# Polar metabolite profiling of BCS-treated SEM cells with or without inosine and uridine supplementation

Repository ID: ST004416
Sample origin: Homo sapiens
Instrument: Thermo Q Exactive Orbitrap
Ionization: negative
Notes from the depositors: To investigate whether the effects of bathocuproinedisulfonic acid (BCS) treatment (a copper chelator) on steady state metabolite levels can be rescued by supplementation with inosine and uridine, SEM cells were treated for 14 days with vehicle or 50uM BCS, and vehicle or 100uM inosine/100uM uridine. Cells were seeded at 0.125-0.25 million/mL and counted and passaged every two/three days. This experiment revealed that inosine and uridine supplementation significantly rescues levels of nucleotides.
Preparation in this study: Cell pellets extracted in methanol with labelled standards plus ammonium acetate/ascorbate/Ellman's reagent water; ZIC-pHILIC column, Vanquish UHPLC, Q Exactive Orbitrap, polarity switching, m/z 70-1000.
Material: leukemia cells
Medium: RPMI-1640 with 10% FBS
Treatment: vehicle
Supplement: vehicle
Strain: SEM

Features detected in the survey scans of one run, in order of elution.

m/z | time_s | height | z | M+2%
750.549 | 40 | 1.5e4 | - | -
238.109 | 41 | 1.8e4 | - | -
120.047 | 41 | 1.7e4 | - | -
144.977 | 42 | 2.2e4 | - | -
135.058 | 42 | 1.6e4 | - | -
794.558 | 42 | 1.5e4 | - | -
106.042 | 43 | 2.1e5 | - | -
150.069 | 43 | 2.6e4 | - | -
438.965 | 45 | 1.6e4 | - | -
213.114 | 45 | 1.5e4 | - | -
422.996 | 46 | 2.0e4 | - | -
380.863 | 46 | 1.9e4 | - | -
187.026 | 47 | 2.2e4 | - | -
210.932 | 47 | 1.7e4 | - | -
208.986 | 48 | 1.8e4 | - | -
337.312 | 48 | 1.8e4 | - | -
328.184 | 48 | 1.7e4 | - | -
141.093 | 49 | 1.9e4 | - | -
102.056 | 49 | 1.9e4 | - | -
111.058 | 51 | 2.6e4 | - | -
82.041 | 51 | 2.3e4 | - | -
130.052 | 51 | 2.0e4 | - | -
199.991 | 51 | 2.0e4 | - | -
211.207 | 51 | 1.8e4 | - | -
405.286 | 51 | 1.8e4 | - | -
273.976 | 51 | 1.8e4 | - | -
302.928 | 51 | 1.7e4 | - | -
169.015 | 52 | 2.8e4 | - | -
215.013 | 52 | 2.3e4 | - | -
379.007 | 52 | 1.9e4 | - | -
311.296 | 52 | 1.8e4 | - | -
190.037 | 52 | 1.8e4 | - | -
440.872 | 52 | 1.7e4 | - | -
124.005 | 53 | 3.1e4 | - | -
394.992 | 53 | 2.5e4 | - | -
244.906 | 53 | 2.1e4 | - | -
338.973 | 53 | 1.6e4 | - | -
264.160 | 54 | 2.3e4 | - | -
270.215 | 54 | 1.7e4 | - | -
254.919 | 54 | 1.7e4 | - | -
766.543 | 54 | 1.6e4 | - | -
129.021 | 55 | 4.4e5 | - | -
174.956 | 55 | 2.7e4 | - | -
325.168 | 55 | 1.7e4 | - | -
325.167 | 55 | 1.5e4 | - | -
126.094 | 57 | 1.7e4 | - | -
360.888 | 58 | 2.4e4 | - | -
114.938 | 58 | 2.0e4 | - | -
77.970 | 58 | 1.8e4 | - | -
279.163 | 58 | 1.5e4 | - | -
200.003 | 59 | 1.4e4 | - | -
141.022 | 60 | 3.1e4 | - | -
327.309 | 60 | 2.1e4 | - | -
136.005 | 60 | 1.9e4 | - | -
367.973 | 60 | 1.8e4 | - | -
213.223 | 60 | 1.8e4 | - | -
125.062 | 60 | 1.6e4 | - | -
285.271 | 62 | 1.7e4 | - | -
100.946 | 62 | 1.7e4 | - | -
299.913 | 62 | 1.6e4 | - | -
806.595 | 62 | 1.6e4 | - | -
99.045 | 63 | 2.2e4 | - | -
117.930 | 63 | 2.0e4 | - | -
212.974 | 63 | 2.0e4 | - | -
353.200 | 63 | 1.5e4 | - | -
125.901 | 64 | 2.6e4 | - | -
110.037 | 64 | 1.9e4 | - | -
488.962 | 64 | 1.7e4 | - | -
314.168 | 64 | 1.5e4 | - | -
744.956 | 65 | 2.2e4 | - | -
227.093 | 65 | 2.2e4 | - | -
139.053 | 65 | 1.9e4 | - | -
210.973 | 65 | 1.8e4 | - | -
309.916 | 65 | 1.7e4 | - | -
402.888 | 66 | 2.2e4 | - | -
211.019 | 66 | 1.9e4 | - | -
122.037 | 68 | 2.3e4 | - | -
211.135 | 68 | 1.8e4 | - | -
223.134 | 68 | 1.7e4 | - | -
127.053 | 68 | 1.5e4 | - | -
124.005 | 69 | 3.4e4 | - | -
142.016 | 69 | 2.1e4 | - | -
270.207 | 69 | 2.0e4 | - | -
456.939 | 69 | 2.0e4 | - | -
166.055 | 70 | 3.2e5 | - | -
141.022 | 70 | 3.3e4 | - | -
144.031 | 70 | 2.5e4 | - | -
367.973 | 70 | 2.2e4 | - | -
282.252 | 70 | 2.1e4 | - | -
155.109 | 70 | 1.9e4 | - | -
119.036 | 70 | 1.8e4 | - | -
106.997 | 70 | 1.7e4 | - | -
251.096 | 70 | 1.7e4 | - | -
102.020 | 70 | 1.6e4 | - | -
150.069 | 71 | 2.4e4 | - | -
121.053 | 71 | 2.3e4 | - | -
184.962 | 71 | 2.1e4 | - | -
235.134 | 71 | 2.0e4 | - | -
168.051 | 71 | 1.9e4 | - | -
270.134 | 71 | 1.6e4 | - | -
